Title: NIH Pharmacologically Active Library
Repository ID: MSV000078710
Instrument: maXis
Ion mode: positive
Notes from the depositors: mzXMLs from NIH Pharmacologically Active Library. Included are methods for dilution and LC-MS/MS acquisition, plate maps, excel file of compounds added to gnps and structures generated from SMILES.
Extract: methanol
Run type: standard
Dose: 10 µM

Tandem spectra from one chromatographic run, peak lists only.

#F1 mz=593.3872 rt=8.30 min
[<peak mz="193.056" i="34"/>|<peak mz="213.073" i="58"/>|<peak mz="214.081" i="35"/>|<peak mz="249.101" i="27"/>|<peak mz="340.359" i="31"/>|<peak mz="349.128" i="29"/>|<peak mz="482.272" i="34"/>|<peak mz="533.379" i="40"/>|<peak mz="591.377" i="57"/>|<peak mz="593.395" i="100"/>]

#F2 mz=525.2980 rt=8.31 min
[<peak mz="105.072" i="30"/>|<peak mz="157.107" i="33"/>|<peak mz="163.157" i="31"/>|<peak mz="251.040" i="34"/>|<peak mz="303.075" i="32"/>|<peak mz="339.229" i="35"/>|<peak mz="442.317" i="31"/>|<peak mz="523.316" i="32"/>|<peak mz="523.395" i="53"/>|<peak mz="525.301" i="100"/>]

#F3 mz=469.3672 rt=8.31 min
[<peak mz="179.148" i="53"/>|<peak mz="268.211" i="48"/>|<peak mz="284.082" i="50"/>|<peak mz="314.187" i="53"/>|<peak mz="318.154" i="56"/>|<peak mz="444.924" i="47"/>|<peak mz="451.388" i="57"/>|<peak mz="467.324" i="64"/>|<peak mz="467.440" i="55"/>|<peak mz="469.370" i="100"/>]

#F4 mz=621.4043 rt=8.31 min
[<peak mz="84.098" i="95"/>|<peak mz="105.072" i="90"/>|<peak mz="122.096" i="89"/>|<peak mz="133.090" i="84"/>|<peak mz="163.109" i="85"/>|<peak mz="211.095" i="93"/>|<peak mz="212.114" i="95"/>|<peak mz="335.019" i="84"/>|<peak mz="618.737" i="85"/>|<peak mz="619.423" i="100"/>]

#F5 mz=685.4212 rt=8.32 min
[<peak mz="99.080" i="76"/>|<peak mz="168.935" i="80"/>|<peak mz="184.846" i="73"/>|<peak mz="244.128" i="76"/>|<peak mz="251.089" i="100"/>|<peak mz="251.936" i="76"/>|<peak mz="379.239" i="75"/>|<peak mz="404.207" i="82"/>|<peak mz="441.192" i="89"/>|<peak mz="682.634" i="85"/>]

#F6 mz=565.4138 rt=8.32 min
[<peak mz="207.017" i="11"/>|<peak mz="217.188" i="13"/>|<peak mz="283.227" i="11"/>|<peak mz="399.213" i="12"/>|<peak mz="497.431" i="11"/>|<peak mz="523.386" i="11"/>|<peak mz="525.307" i="17"/>|<peak mz="563.372" i="100"/>|<peak mz="563.453" i="13"/>|<peak mz="565.422" i="55"/>]

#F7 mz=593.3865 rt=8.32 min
[<peak mz="149.058" i="50"/>|<peak mz="167.070" i="37"/>|<peak mz="213.075" i="98"/>|<peak mz="245.127" i="35"/>|<peak mz="282.879" i="32"/>|<peak mz="479.259" i="49"/>|<peak mz="481.279" i="42"/>|<peak mz="497.284" i="38"/>|<peak mz="533.376" i="41"/>|<peak mz="591.369" i="100"/>]

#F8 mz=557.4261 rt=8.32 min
[<peak mz="117.092" i="71"/>|<peak mz="123.116" i="68"/>|<peak mz="133.106" i="68"/>|<peak mz="189.165" i="100"/>|<peak mz="220.168" i="64"/>|<peak mz="238.117" i="76"/>|<peak mz="281.128" i="68"/>|<peak mz="554.463" i="71"/>|<peak mz="555.460" i="96"/>|<peak mz="555.833" i="69"/>]

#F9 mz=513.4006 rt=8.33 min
[<peak mz="139.087" i="6"/>|<peak mz="161.135" i="6"/>|<peak mz="244.159" i="6"/>|<peak mz="258.787" i="6"/>|<peak mz="265.052" i="6"/>|<peak mz="279.169" i="6"/>|<peak mz="298.818" i="6"/>|<peak mz="301.210" i="6"/>|<peak mz="511.383" i="10"/>|<peak mz="513.408" i="100"/>]

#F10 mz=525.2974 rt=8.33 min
[<peak mz="123.117" i="66"/>|<peak mz="175.148" i="65"/>|<peak mz="177.148" i="61"/>|<peak mz="184.885" i="61"/>|<peak mz="313.316" i="65"/>|<peak mz="382.370" i="61"/>|<peak mz="392.232" i="65"/>|<peak mz="522.271" i="70"/>|<peak mz="522.501" i="72"/>|<peak mz="523.409" i="100"/>]

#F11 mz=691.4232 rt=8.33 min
[<peak mz="205.086" i="74"/>|<peak mz="207.099" i="30"/>|<peak mz="223.095" i="26"/>|<peak mz="233.078" i="60"/>|<peak mz="251.090" i="100"/>|<peak mz="325.169" i="29"/>|<peak mz="519.299" i="37"/>|<peak mz="579.302" i="39"/>|<peak mz="631.421" i="28"/>|<peak mz="689.510" i="52"/>]

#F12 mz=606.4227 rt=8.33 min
[<peak mz="143.085" i="31"/>|<peak mz="220.137" i="32"/>|<peak mz="267.010" i="32"/>|<peak mz="276.157" i="57"/>|<peak mz="322.162" i="100"/>|<peak mz="434.293" i="75"/>|<peak mz="557.603" i="32"/>|<peak mz="603.378" i="33"/>|<peak mz="603.414" i="42"/>|<peak mz="603.457" i="39"/>]

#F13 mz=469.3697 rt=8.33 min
[<peak mz="97.101" i="70"/>|<peak mz="109.101" i="100"/>|<peak mz="119.061" i="68"/>|<peak mz="129.984" i="61"/>|<peak mz="191.102" i="70"/>|<peak mz="193.122" i="76"/>|<peak mz="213.150" i="63"/>|<peak mz="216.174" i="61"/>|<peak mz="288.163" i="61"/>|<peak mz="374.679" i="65"/>]

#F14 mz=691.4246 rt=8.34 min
[<peak mz="159.082" i="40"/>|<peak mz="205.084" i="61"/>|<peak mz="207.104" i="40"/>|<peak mz="233.080" i="54"/>|<peak mz="251.092" i="100"/>|<peak mz="325.159" i="34"/>|<peak mz="519.295" i="44"/>|<peak mz="631.413" i="39"/>|<peak mz="688.467" i="42"/>|<peak mz="689.512" i="55"/>]

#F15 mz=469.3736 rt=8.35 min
[<peak mz="161.127" i="88"/>|<peak mz="232.123" i="100"/>|<peak mz="235.245" i="92"/>|<peak mz="254.191" i="85"/>|<peak mz="265.201" i="96"/>|<peak mz="311.280" i="90"/>|<peak mz="314.254" i="87"/>|<peak mz="323.241" i="92"/>|<peak mz="451.798" i="98"/>|<peak mz="467.238" i="85"/>]

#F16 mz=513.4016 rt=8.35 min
[<peak mz="121.093" i="68"/>|<peak mz="135.116" i="85"/>|<peak mz="149.134" i="71"/>|<peak mz="171.128" i="69"/>|<peak mz="177.140" i="67"/>|<peak mz="255.229" i="71"/>|<peak mz="261.178" i="83"/>|<peak mz="261.265" i="74"/>|<peak mz="510.447" i="82"/>|<peak mz="511.391" i="100"/>]

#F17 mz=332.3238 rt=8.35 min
[<peak mz="98.029" i="42"/>|<peak mz="115.040" i="38"/>|<peak mz="205.921" i="36"/>|<peak mz="230.201" i="39"/>|<peak mz="240.267" i="100"/>|<peak mz="242.278" i="36"/>|<peak mz="244.778" i="35"/>|<peak mz="249.142" i="37"/>|<peak mz="286.136" i="33"/>|<peak mz="302.187" i="47"/>]

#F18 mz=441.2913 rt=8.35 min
[<peak mz="93.074" i="96"/>|<peak mz="135.115" i="98"/>|<peak mz="145.102" i="85"/>|<peak mz="164.150" i="82"/>|<peak mz="184.990" i="85"/>|<peak mz="213.016" i="89"/>|<peak mz="275.094" i="98"/>|<peak mz="297.117" i="94"/>|<peak mz="361.312" i="96"/>|<peak mz="382.218" i="100"/>]

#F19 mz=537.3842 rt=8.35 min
[<peak mz="149.049" i="53"/>|<peak mz="265.023" i="52"/>|<peak mz="281.051" i="94"/>|<peak mz="300.057" i="100"/>|<peak mz="326.961" i="55"/>|<peak mz="327.993" i="50"/>|<peak mz="328.957" i="57"/>|<peak mz="344.971" i="55"/>|<peak mz="415.029" i="63"/>|<peak mz="535.485" i="68"/>]

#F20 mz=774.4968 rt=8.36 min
[<peak mz="260.161" i="52"/>|<peak mz="334.165" i="43"/>|<peak mz="474.013" i="36"/>|<peak mz="551.337" i="41"/>|<peak mz="714.489" i="66"/>|<peak mz="771.558" i="57"/>|<peak mz="772.435" i="35"/>|<peak mz="772.483" i="60"/>|<peak mz="772.576" i="61"/>|<peak mz="774.499" i="100"/>]

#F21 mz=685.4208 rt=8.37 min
[<peak mz="262.148" i="53"/>|<peak mz="455.249" i="58"/>|<peak mz="574.311" i="63"/>|<peak mz="576.360" i="88"/>|<peak mz="628.456" i="52"/>|<peak mz="681.730" i="54"/>|<peak mz="682.473" i="78"/>|<peak mz="683.428" i="100"/>|<peak mz="683.545" i="74"/>|<peak mz="683.644" i="79"/>]

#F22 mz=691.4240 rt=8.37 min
[<peak mz="187.074" i="74"/>|<peak mz="205.088" i="60"/>|<peak mz="215.074" i="31"/>|<peak mz="233.078" i="80"/>|<peak mz="251.090" i="100"/>|<peak mz="269.101" i="67"/>|<peak mz="571.413" i="33"/>|<peak mz="631.413" i="49"/>|<peak mz="688.472" i="49"/>|<peak mz="689.501" i="54"/>]

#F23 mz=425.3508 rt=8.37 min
[<peak mz="121.099" i="93"/>|<peak mz="123.118" i="88"/>|<peak mz="173.090" i="95"/>|<peak mz="173.792" i="90"/>|<peak mz="187.153" i="81"/>|<peak mz="231.217" i="85"/>|<peak mz="249.139" i="100"/>|<peak mz="408.267" i="81"/>|<peak mz="422.939" i="100"/>|<peak mz="423.184" i="100"/>]

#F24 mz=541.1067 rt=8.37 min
[<peak mz="135.121" i="59"/>|<peak mz="270.953" i="65"/>|<peak mz="283.043" i="58"/>|<peak mz="302.075" i="63"/>|<peak mz="328.959" i="100"/>|<peak mz="403.316" i="77"/>|<peak mz="524.487" i="62"/>|<peak mz="538.292" i="94"/>|<peak mz="538.400" i="73"/>|<peak mz="539.418" i="85"/>]

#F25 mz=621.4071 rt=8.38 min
[<peak mz="165.087" i="17"/>|<peak mz="200.136" i="13"/>|<peak mz="217.158" i="13"/>|<peak mz="243.106" i="14"/>|<peak mz="527.317" i="13"/>|<peak mz="602.141" i="16"/>|<peak mz="618.460" i="18"/>|<peak mz="619.389" i="14"/>|<peak mz="619.476" i="17"/>|<peak mz="621.416" i="100"/>]

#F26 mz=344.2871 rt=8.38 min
[<peak mz="185.125" i="22"/>|<peak mz="230.152" i="32"/>|<peak mz="244.215" i="18"/>|<peak mz="246.185" i="35"/>|<peak mz="303.166" i="25"/>|<peak mz="328.266" i="100"/>|<peak mz="329.264" i="41"/>|<peak mz="330.282" i="18"/>|<peak mz="331.288" i="18"/>|<peak mz="342.287" i="19"/>]

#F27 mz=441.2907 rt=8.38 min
[<peak mz="174.146" i="71"/>|<peak mz="207.209" i="70"/>|<peak mz="224.148" i="73"/>|<peak mz="286.240" i="68"/>|<peak mz="340.312" i="71"/>|<peak mz="352.678" i="70"/>|<peak mz="403.216" i="73"/>|<peak mz="411.132" i="100"/>|<peak mz="438.311" i="99"/>|<peak mz="439.342" i="88"/>]

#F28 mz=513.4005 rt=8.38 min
[<peak mz="111.028" i="36"/>|<peak mz="112.077" i="39"/>|<peak mz="123.113" i="37"/>|<peak mz="155.034" i="49"/>|<peak mz="186.115" i="40"/>|<peak mz="203.183" i="37"/>|<peak mz="334.790" i="40"/>|<peak mz="411.301" i="37"/>|<peak mz="511.394" i="86"/>|<peak mz="513.396" i="100"/>]

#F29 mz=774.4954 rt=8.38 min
[<peak mz="219.174" i="31"/>|<peak mz="233.179" i="23"/>|<peak mz="542.352" i="28"/>|<peak mz="714.461" i="32"/>|<peak mz="714.501" i="29"/>|<peak mz="771.559" i="41"/>|<peak mz="772.494" i="35"/>|<peak mz="772.536" i="32"/>|<peak mz="772.581" i="26"/>|<peak mz="774.504" i="100"/>]

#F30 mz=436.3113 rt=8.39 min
[<peak mz="351.218" i="34"/>|<peak mz="364.222" i="41"/>|<peak mz="365.231" i="21"/>|<peak mz="380.256" i="100"/>|<peak mz="381.260" i="29"/>|<peak mz="382.261" i="19"/>|<peak mz="404.260" i="16"/>|<peak mz="406.275" i="24"/>|<peak mz="420.291" i="69"/>|<peak mz="421.294" i="29"/>]

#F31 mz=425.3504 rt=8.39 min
[<peak mz="97.066" i="15"/>|<peak mz="121.107" i="15"/>|<peak mz="168.093" i="16"/>|<peak mz="391.267" i="18"/>|<peak mz="393.275" i="20"/>|<peak mz="397.061" i="15"/>|<peak mz="407.298" i="44"/>|<peak mz="408.301" i="25"/>|<peak mz="423.188" i="21"/>|<peak mz="423.326" i="100"/>]

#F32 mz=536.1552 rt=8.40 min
[<peak mz="149.045" i="56"/>|<peak mz="265.019" i="40"/>|<peak mz="281.051" i="100"/>|<peak mz="283.281" i="32"/>|<peak mz="299.061" i="69"/>|<peak mz="300.055" i="29"/>|<peak mz="326.966" i="72"/>|<peak mz="345.968" i="33"/>|<peak mz="415.031" i="30"/>|<peak mz="495.355" i="34"/>]

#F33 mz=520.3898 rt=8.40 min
[<peak mz="143.083" i="22"/>|<peak mz="147.067" i="22"/>|<peak mz="186.006" i="25"/>|<peak mz="209.126" i="24"/>|<peak mz="232.132" i="33"/>|<peak mz="250.142" i="100"/>|<peak mz="278.132" i="49"/>|<peak mz="296.151" i="54"/>|<peak mz="369.202" i="23"/>|<peak mz="518.343" i="22"/>]

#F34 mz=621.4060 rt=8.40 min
[<peak mz="149.089" i="63"/>|<peak mz="184.891" i="75"/>|<peak mz="211.911" i="79"/>|<peak mz="232.087" i="59"/>|<peak mz="284.297" i="59"/>|<peak mz="330.174" i="76"/>|<peak mz="495.263" i="62"/>|<peak mz="547.862" i="68"/>|<peak mz="581.377" i="100"/>|<peak mz="619.400" i="89"/>]

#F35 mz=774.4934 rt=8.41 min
[<peak mz="207.043" i="46"/>|<peak mz="219.174" i="100"/>|<peak mz="231.101" i="61"/>|<peak mz="332.151" i="50"/>|<peak mz="357.227" i="45"/>|<peak mz="607.377" i="51"/>|<peak mz="655.465" i="49"/>|<peak mz="771.579" i="45"/>|<peak mz="771.661" i="51"/>|<peak mz="772.498" i="57"/>]

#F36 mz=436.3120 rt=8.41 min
[<peak mz="324.198" i="11"/>|<peak mz="351.220" i="37"/>|<peak mz="364.225" i="20"/>|<peak mz="378.238" i="10"/>|<peak mz="380.257" i="100"/>|<peak mz="381.262" i="23"/>|<peak mz="406.275" i="33"/>|<peak mz="407.274" i="10"/>|<peak mz="420.290" i="69"/>|<peak mz="421.292" i="35"/>]

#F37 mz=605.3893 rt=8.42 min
[<peak mz="163.155" i="27"/>|<peak mz="179.071" i="44"/>|<peak mz="197.082" i="40"/>|<peak mz="207.067" i="68"/>|<peak mz="225.073" i="47"/>|<peak mz="489.309" i="35"/>|<peak mz="493.277" i="100"/>|<peak mz="495.267" i="59"/>|<peak mz="545.385" i="33"/>|<peak mz="601.848" i="29"/>]

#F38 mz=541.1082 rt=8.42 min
[<peak mz="121.102" i="43"/>|<peak mz="135.114" i="47"/>|<peak mz="148.856" i="47"/>|<peak mz="255.160" i="49"/>|<peak mz="265.017" i="64"/>|<peak mz="299.080" i="44"/>|<peak mz="381.332" i="47"/>|<peak mz="538.346" i="64"/>|<peak mz="538.416" i="100"/>|<peak mz="539.218" i="55"/>]

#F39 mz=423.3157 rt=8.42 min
[<peak mz="109.095" i="35"/>|<peak mz="194.103" i="31"/>|<peak mz="217.153" i="31"/>|<peak mz="223.064" i="31"/>|<peak mz="336.186" i="32"/>|<peak mz="339.912" i="41"/>|<peak mz="350.217" i="41"/>|<peak mz="352.398" i="34"/>|<peak mz="407.288" i="78"/>|<peak mz="408.307" i="100"/>]

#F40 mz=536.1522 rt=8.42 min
[<peak mz="147.068" i="55"/>|<peak mz="149.043" i="70"/>|<peak mz="225.040" i="47"/>|<peak mz="281.050" i="100"/>|<peak mz="299.064" i="72"/>|<peak mz="301.055" i="40"/>|<peak mz="346.984" i="43"/>|<peak mz="415.024" i="46"/>|<peak mz="533.305" i="48"/>|<peak mz="534.332" i="46"/>]

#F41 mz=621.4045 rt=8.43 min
[<peak mz="229.082" i="46"/>|<peak mz="240.957" i="55"/>|<peak mz="311.301" i="78"/>|<peak mz="439.195" i="47"/>|<peak mz="511.257" i="48"/>|<peak mz="551.043" i="47"/>|<peak mz="618.473" i="68"/>|<peak mz="619.396" i="68"/>|<peak mz="619.429" i="100"/>|<peak mz="619.897" i="53"/>]

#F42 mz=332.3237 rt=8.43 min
[<peak mz="64.997" i="36"/>|<peak mz="106.064" i="40"/>|<peak mz="121.056" i="38"/>|<peak mz="122.863" i="38"/>|<peak mz="197.112" i="46"/>|<peak mz="225.141" i="42"/>|<peak mz="240.266" i="36"/>|<peak mz="241.266" i="38"/>|<peak mz="246.116" i="46"/>|<peak mz="332.328" i="100"/>]

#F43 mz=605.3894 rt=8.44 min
[<peak mz="133.066" i="27"/>|<peak mz="151.075" i="32"/>|<peak mz="161.059" i="41"/>|<peak mz="179.069" i="42"/>|<peak mz="189.049" i="24"/>|<peak mz="207.065" i="55"/>|<peak mz="225.077" i="100"/>|<peak mz="226.081" i="23"/>|<peak mz="433.256" i="44"/>|<peak mz="493.276" i="28"/>]

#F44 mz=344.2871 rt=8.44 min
[<peak mz="174.094" i="8"/>|<peak mz="230.154" i="14"/>|<peak mz="244.170" i="7"/>|<peak mz="272.198" i="10"/>|<peak mz="312.234" i="6"/>|<peak mz="314.247" i="21"/>|<peak mz="315.248" i="11"/>|<peak mz="328.262" i="100"/>|<peak mz="329.267" i="39"/>|<peak mz="330.267" i="7"/>]

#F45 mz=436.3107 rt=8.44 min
[<peak mz="100.080" i="65"/>|<peak mz="184.892" i="75"/>|<peak mz="185.120" i="63"/>|<peak mz="203.180" i="49"/>|<peak mz="248.159" i="49"/>|<peak mz="365.232" i="86"/>|<peak mz="380.258" i="100"/>|<peak mz="393.657" i="58"/>|<peak mz="406.276" i="76"/>|<peak mz="420.286" i="71"/>]

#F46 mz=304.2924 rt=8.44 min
[<peak mz="91.055" i="47"/>|<peak mz="132.086" i="30"/>|<peak mz="133.092" i="31"/>|<peak mz="157.112" i="35"/>|<peak mz="172.114" i="35"/>|<peak mz="198.131" i="32"/>|<peak mz="212.239" i="100"/>|<peak mz="228.176" i="30"/>|<peak mz="262.129" i="31"/>|<peak mz="287.227" i="31"/>]

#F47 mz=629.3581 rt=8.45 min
[<peak mz="123.117" i="79"/>|<peak mz="147.134" i="70"/>|<peak mz="197.193" i="61"/>|<peak mz="225.075" i="71"/>|<peak mz="226.047" i="66"/>|<peak mz="349.873" i="70"/>|<peak mz="402.752" i="70"/>|<peak mz="416.513" i="66"/>|<peak mz="601.960" i="68"/>|<peak mz="627.551" i="100"/>]

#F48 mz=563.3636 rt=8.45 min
[<peak mz="180.959" i="66"/>|<peak mz="337.104" i="58"/>|<peak mz="347.134" i="58"/>|<peak mz="358.100" i="58"/>|<peak mz="393.165" i="65"/>|<peak mz="481.251" i="59"/>|<peak mz="523.375" i="96"/>|<peak mz="560.497" i="66"/>|<peak mz="560.504" i="62"/>|<peak mz="561.393" i="100"/>]

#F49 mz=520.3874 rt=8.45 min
[<peak mz="97.105" i="24"/>|<peak mz="125.137" i="33"/>|<peak mz="131.004" i="25"/>|<peak mz="149.094" i="41"/>|<peak mz="163.116" i="34"/>|<peak mz="191.110" i="35"/>|<peak mz="250.143" i="100"/>|<peak mz="278.136" i="56"/>|<peak mz="296.152" i="43"/>|<peak mz="518.373" i="39"/>]

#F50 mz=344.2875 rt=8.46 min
[<peak mz="174.092" i="5"/>|<peak mz="230.153" i="10"/>|<peak mz="244.168" i="5"/>|<peak mz="245.177" i="8"/>|<peak mz="258.183" i="7"/>|<peak mz="314.247" i="19"/>|<peak mz="315.249" i="7"/>|<peak mz="328.263" i="100"/>|<peak mz="329.269" i="40"/>|<peak mz="330.269" i="8"/>]

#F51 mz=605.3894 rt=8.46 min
[<peak mz="161.061" i="41"/>|<peak mz="179.069" i="35"/>|<peak mz="207.063" i="25"/>|<peak mz="225.074" i="100"/>|<peak mz="383.141" i="21"/>|<peak mz="433.255" i="24"/>|<peak mz="493.273" i="22"/>|<peak mz="545.380" i="49"/>|<peak mz="602.435" i="15"/>|<peak mz="605.397" i="86"/>]

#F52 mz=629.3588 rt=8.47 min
[<peak mz="98.104" i="57"/>|<peak mz="149.062" i="50"/>|<peak mz="253.208" i="61"/>|<peak mz="261.181" i="73"/>|<peak mz="545.350" i="54"/>|<peak mz="589.441" i="51"/>|<peak mz="589.494" i="54"/>|<peak mz="625.458" i="68"/>|<peak mz="626.382" i="100"/>|<peak mz="627.419" i="84"/>]

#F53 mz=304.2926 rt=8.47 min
[<peak mz="92.055" i="22"/>|<peak mz="110.928" i="24"/>|<peak mz="120.080" i="21"/>|<peak mz="148.075" i="20"/>|<peak mz="158.094" i="24"/>|<peak mz="161.112" i="22"/>|<peak mz="194.125" i="22"/>|<peak mz="203.220" i="21"/>|<peak mz="203.822" i="29"/>|<peak mz="212.235" i="100"/>]

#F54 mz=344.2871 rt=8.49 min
[<peak mz="174.093" i="17"/>|<peak mz="176.100" i="14"/>|<peak mz="230.154" i="29"/>|<peak mz="247.723" i="15"/>|<peak mz="258.187" i="16"/>|<peak mz="314.244" i="22"/>|<peak mz="315.255" i="24"/>|<peak mz="328.261" i="100"/>|<peak mz="329.268" i="75"/>|<peak mz="330.266" i="17"/>]

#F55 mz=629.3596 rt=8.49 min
[<peak mz="101.095" i="45"/>|<peak mz="146.173" i="43"/>|<peak mz="186.161" i="39"/>|<peak mz="265.181" i="40"/>|<peak mz="326.742" i="41"/>|<peak mz="352.820" i="39"/>|<peak mz="422.263" i="40"/>|<peak mz="423.987" i="45"/>|<peak mz="547.436" i="55"/>|<peak mz="627.409" i="100"/>]

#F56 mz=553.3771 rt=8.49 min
[<peak mz="108.080" i="7"/>|<peak mz="281.044" i="7"/>|<peak mz="355.067" i="9"/>|<peak mz="406.278" i="7"/>|<peak mz="508.353" i="8"/>|<peak mz="550.629" i="16"/>|<peak mz="551.359" i="17"/>|<peak mz="551.428" i="9"/>|<peak mz="551.611" i="19"/>|<peak mz="553.385" i="100"/>]

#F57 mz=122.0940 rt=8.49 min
[<peak mz="92.053" i="20"/>|<peak mz="92.071" i="29"/>|<peak mz="105.953" i="26"/>|<peak mz="106.064" i="66"/>|<peak mz="107.073" i="100"/>|<peak mz="108.077" i="41"/>|<peak mz="120.077" i="29"/>|<peak mz="122.097" i="84"/>]

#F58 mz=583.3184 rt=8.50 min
[<peak mz="167.137" i="32"/>|<peak mz="319.978" i="29"/>|<peak mz="326.217" i="24"/>|<peak mz="363.115" i="25"/>|<peak mz="446.945" i="26"/>|<peak mz="497.286" i="26"/>|<peak mz="517.395" i="24"/>|<peak mz="575.348" i="24"/>|<peak mz="581.366" i="33"/>|<peak mz="583.326" i="100"/>]

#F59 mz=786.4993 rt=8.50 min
[<peak mz="122.096" i="37"/>|<peak mz="123.094" i="15"/>|<peak mz="272.167" i="16"/>|<peak mz="282.147" i="20"/>|<peak mz="300.159" i="12"/>|<peak mz="318.174" i="15"/>|<peak mz="346.163" i="20"/>|<peak mz="614.355" i="21"/>|<peak mz="674.378" i="13"/>|<peak mz="786.511" i="100"/>]

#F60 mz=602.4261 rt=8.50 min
[<peak mz="151.072" i="32"/>|<peak mz="179.070" i="56"/>|<peak mz="207.063" i="27"/>|<peak mz="225.075" i="72"/>|<peak mz="488.296" i="26"/>|<peak mz="493.257" i="24"/>|<peak mz="545.383" i="62"/>|<peak mz="599.505" i="31"/>|<peak mz="600.425" i="50"/>|<peak mz="602.435" i="100"/>]
